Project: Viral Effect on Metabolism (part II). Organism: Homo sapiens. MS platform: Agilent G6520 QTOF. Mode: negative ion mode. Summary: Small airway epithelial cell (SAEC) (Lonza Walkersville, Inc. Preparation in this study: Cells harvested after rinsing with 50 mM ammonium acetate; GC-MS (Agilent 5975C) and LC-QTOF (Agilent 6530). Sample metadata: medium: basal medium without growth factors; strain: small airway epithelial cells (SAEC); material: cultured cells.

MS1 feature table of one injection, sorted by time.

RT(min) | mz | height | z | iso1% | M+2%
15.35 | 583.350 | 2.0e3 | - | - | -
15.35 | 178.985 | 1.8e3 | - | - | -
15.35 | 192.020 | 1.6e3 | - | - | -
15.37 | 144.069 | 2.5e3 | - | - | -
15.37 | 128.036 | 2.3e3 | - | - | -
15.37 | 325.182 | 1.9e3 | - | - | -
15.37 | 247.985 | 1.9e3 | - | - | -
15.37 | 345.088 | 1.8e3 | - | - | -
15.37 | 217.097 | 1.8e3 | - | - | -
15.39 | 232.013 | 4.9e3 | - | - | -
15.39 | 261.129 | 2.5e3 | - | - | -
15.39 | 78.961 | 2.2e3 | - | - | -
15.39 | 96.971 | 1.7e3 | - | - | -
15.39 | 261.072 | 1.6e3 | - | - | -
15.40 | 325.027 | 2.0e3 | - | - | -
15.40 | 272.088 | 1.9e3 | - | - | -
15.40 | 225.070 | 1.6e3 | - | - | -
15.42 | 218.069 | 3.4e3 | - | - | -
15.42 | 205.064 | 3.0e3 | - | - | -
15.42 | 130.052 | 2.5e3 | - | - | -
15.42 | 460.301 | 1.9e3 | - | - | -
15.42 | 406.247 | 1.6e3 | - | - | -
15.42 | 419.265 | 1.6e3 | - | - | -
15.44 | 263.039 | 2.5e3 | - | - | -
15.44 | 241.218 | 2.2e3 | - | - | -
15.44 | 203.081 | 1.7e3 | - | - | -
15.44 | 311.171 | 1.6e3 | - | - | -
15.45 | 291.101 | 2.5e3 | - | - | -
15.45 | 195.037 | 1.9e3 | - | - | -
15.45 | 295.180 | 1.7e3 | - | - | -
15.47 | 173.043 | 3.3e3 | - | - | -
15.47 | 271.022 | 3.3e3 | - | - | -
15.47 | 191.057 | 2.4e3 | - | - | -
15.47 | 392.244 | 1.7e3 | - | - | -
15.49 | 288.976 | 3.2e3 | - | - | -
15.49 | 156.950 | 2.6e3 | - | - | -
15.49 | 381.185 | 2.2e3 | - | - | -
15.49 | 515.292 | 2.0e3 | - | - | -
15.49 | 269.045 | 1.6e3 | - | - | -
15.49 | 265.031 | 1.5e3 | - | - | -
15.50 | 249.021 | 4.8e3 | - | - | -
15.50 | 635.124 | 1.9e3 | - | - | -
15.50 | 621.357 | 1.9e3 | - | - | -
15.50 | 603.347 | 1.7e3 | - | - | -
15.50 | 186.979 | 1.7e3 | - | - | -
15.50 | 253.217 | 1.6e3 | - | - | -
15.52 | 129.021 | 4.0e3 | - | - | -
15.52 | 173.082 | 3.3e3 | - | - | -
15.52 | 145.052 | 2.9e3 | - | - | -
15.52 | 450.307 | 2.4e3 | - | - | -
15.55 | 232.922 | 3.1e3 | - | - | -
15.55 | 194.987 | 2.8e3 | - | - | -
15.55 | 300.050 | 2.5e3 | - | - | -
15.57 | 117.019 | 4.9e3 | - | - | -
15.57 | 187.099 | 4.7e3 | - | - | -
15.59 | 176.983 | 2.5e3 | - | - | -
15.59 | 201.115 | 1.8e3 | - | - | -
15.59 | 225.075 | 1.6e3 | - | - | -
15.60 | 154.991 | 5.0e3 | - | - | -
15.60 | 180.993 | 3.0e3 | - | - | -
15.60 | 450.313 | 2.5e3 | - | - | -
15.60 | 236.992 | 2.4e3 | - | - | -
15.60 | 194.983 | 1.9e3 | - | - | -
15.62 | 152.047 | 3.5e3 | - | - | -
15.62 | 236.990 | 2.4e3 | - | - | -
15.62 | 215.037 | 2.0e3 | - | - | -
15.64 | 271.026 | 2.6e3 | - | - | -
15.64 | 220.987 | 1.8e3 | - | - | -
15.65 | 190.017 | 3.2e3 | - | - | -
15.65 | 287.226 | 2.1e3 | - | - | -
15.67 | 212.001 | 2.2e3 | - | - | -
15.67 | 68.052 | 1.9e3 | - | - | -
15.70 | 258.923 | 3.2e3 | - | - | -
15.70 | 271.079 | 2.1e3 | - | - | -
15.72 | 255.023 | 2.2e3 | - | - | -
15.74 | 263.038 | 2.5e3 | - | - | -
15.75 | 156.955 | 2.8e3 | - | - | -
15.75 | 171.102 | 2.0e3 | - | - | -
15.77 | 514.298 | 1.9e3 | - | - | -
15.79 | 302.535 | 4.6e3 | - | - | -
15.79 | 650.037 | 2.9e3 | - | - | -
15.79 | 193.984 | 2.6e3 | - | - | -
15.79 | 280.990 | 1.9e3 | - | - | -
15.80 | 319.046 | 2.3e3 | - | - | -
15.80 | 563.067 | 2.2e3 | - | - | -
15.80 | 666.012 | 2.1e3 | - | - | -
15.80 | 445.287 | 1.7e3 | - | - | -
15.82 | 138.983 | 3.8e3 | - | - | -
15.82 | 78.961 | 2.0e3 | - | - | -
15.82 | 525.072 | 1.7e3 | - | - | -
15.82 | 267.048 | 1.7e3 | - | - | -
15.84 | 145.017 | 4.9e3 | - | - | -
15.84 | 264.042 | 3.6e3 | - | - | -
15.84 | 271.029 | 2.8e3 | - | - | -
15.84 | 120.038 | 2.7e3 | - | - | -
15.84 | 531.095 | 2.3e3 | - | - | -
15.84 | 287.032 | 2.0e3 | - | - | -
15.84 | 345.004 | 1.9e3 | - | - | -
15.84 | 237.092 | 1.8e3 | - | - | -
15.84 | 303.035 | 1.6e3 | - | - | -
15.85 | 271.082 | 2.2e3 | - | - | -
15.85 | 267.147 | 1.9e3 | - | - | -
15.87 | 363.009 | 2.1e3 | - | - | -
15.87 | 384.988 | 2.0e3 | - | - | -
15.87 | 160.964 | 1.7e3 | - | - | -
15.87 | 199.171 | 1.6e3 | - | - | -
15.89 | 356.992 | 1.8e3 | - | - | -
15.89 | 198.997 | 1.6e3 | - | - | -
15.90 | 535.036 | 3.5e3 | - | - | -
15.90 | 171.067 | 3.4e3 | - | - | -
15.90 | 784.150 | 2.2e3 | 1 | 32 | -
15.90 | 230.990 | 2.1e3 | - | - | -
15.90 | 706.986 | 1.7e3 | - | - | -
15.90 | 195.038 | 1.6e3 | - | - | -
15.92 | 118.944 | 5.0e3 | - | - | -
15.92 | 282.022 | 3.5e3 | - | - | -
15.92 | 624.985 | 2.6e3 | - | - | -
15.94 | 134.918 | 2.1e3 | - | - | -
15.94 | 323.038 | 1.7e3 | - | - | -
15.95 | 609.011 | 3.1e3 | 1 | 23 | -
15.95 | 221.029 | 2.4e3 | - | - | -
15.95 | 522.041 | 2.3e3 | - | - | -
15.97 | 249.026 | 3.8e3 | - | - | -
15.97 | 195.035 | 1.6e3 | - | - | -
16.00 | 664.117 | 4.8e3 | 1 | 34 | -
16.00 | 280.985 | 1.9e3 | - | - | -
16.02 | 447.063 | 4.1e3 | 1 | 21 | -
16.02 | 489.284 | 2.8e3 | 1 | 45 | -
16.02 | 221.033 | 2.1e3 | - | - | -
16.02 | 423.275 | 1.9e3 | - | - | -
16.02 | 463.035 | 1.6e3 | - | - | -
16.02 | 198.960 | 1.6e3 | - | - | -
16.04 | 232.925 | 4.1e3 | 1 | 22 | -
16.05 | 583.350 | 1.9e3 | - | - | -
16.05 | 511.285 | 1.6e3 | - | - | -
16.07 | 220.067 | 1.7e3 | - | - | -
16.07 | 591.335 | 1.7e3 | - | - | -
16.09 | 249.023 | 4.2e3 | - | - | -
16.09 | 253.075 | 2.9e3 | - | - | -
16.09 | 230.993 | 2.2e3 | - | - | -
16.09 | 445.287 | 1.6e3 | - | - | -
16.10 | 275.107 | 2.4e3 | - | - | -
16.12 | 609.358 | 1.9e3 | - | - | -
16.12 | 390.019 | 1.6e3 | - | - | -
16.14 | 345.009 | 2.2e3 | - | - | -
16.14 | 271.081 | 2.2e3 | - | - | -
16.17 | 134.048 | 2.6e3 | - | - | -
16.17 | 693.121 | 1.8e3 | - | - | -
16.19 | 384.011 | 4.5e3 | 1 | 18 | -
16.19 | 225.079 | 1.8e3 | - | - | -
16.19 | 369.035 | 1.7e3 | - | - | -
16.22 | 448.270 | 2.6e3 | - | - | -
16.24 | 534.063 | 1.6e3 | - | - | -
16.25 | 271.086 | 1.7e3 | - | - | -
16.27 | 143.013 | 3.7e3 | - | - | -
16.29 | 120.037 | 2.6e3 | - | - | -
16.29 | 134.974 | 2.2e3 | - | - | -
16.30 | 226.995 | 2.1e3 | - | - | -
16.34 | 242.968 | 1.8e3 | - | - | -
16.39 | 171.103 | 2.0e3 | - | - | -
16.42 | 423.275 | 2.0e3 | - | - | -
16.42 | 188.980 | 1.8e3 | - | - | -
16.44 | 489.287 | 2.5e3 | - | - | -
16.45 | 489.279 | 2.7e3 | - | - | -
16.45 | 271.083 | 2.2e3 | - | - | -
16.47 | 450.312 | 2.8e3 | - | - | -
16.47 | 255.027 | 2.4e3 | - | - | -
16.47 | 409.279 | 1.6e3 | - | - | -
16.49 | 588.074 | 5.1e3 | 1 | 24 | -
16.49 | 176.931 | 2.2e3 | - | - | -
16.50 | 249.019 | 4.1e3 | - | - | -
16.50 | 463.294 | 2.8e3 | - | - | -
16.52 | 604.070 | 4.8e3 | 1 | 22 | -
16.52 | 287.226 | 1.9e3 | - | - | -
16.52 | 495.276 | 1.7e3 | - | - | -
16.54 | 301.235 | 1.7e3 | - | - | -
16.57 | 419.269 | 1.7e3 | - | - | -
16.57 | 417.270 | 1.7e3 | - | - | -
16.57 | 291.102 | 1.6e3 | - | - | -
16.64 | 531.273 | 3.2e3 | - | - | -
16.65 | 291.098 | 1.6e3 | - | - | -
16.67 | 291.031 | 3.8e3 | - | - | -
16.67 | 78.960 | 3.7e3 | - | - | -
16.67 | 305.049 | 2.7e3 | - | - | -
16.67 | 295.001 | 2.5e3 | - | - | -
16.67 | 505.266 | 2.1e3 | - | - | -
16.67 | 256.897 | 2.0e3 | - | - | -
16.67 | 287.229 | 2.0e3 | - | - | -
16.67 | 214.937 | 1.8e3 | - | - | -
16.69 | 196.930 | 2.0e3 | - | - | -
16.69 | 327.027 | 1.6e3 | - | - | -
16.70 | 463.294 | 2.7e3 | - | - | -
16.70 | 118.953 | 2.4e3 | - | - | -
16.70 | 216.927 | 2.2e3 | - | - | -
16.70 | 214.933 | 1.8e3 | - | - | -
16.70 | 96.971 | 1.7e3 | - | - | -
16.72 | 234.918 | 3.3e3 | - | - | -
16.72 | 221.028 | 1.6e3 | - | - | -
16.75 | 156.949 | 2.7e3 | - | - | -
16.75 | 230.990 | 1.6e3 | - | - | -
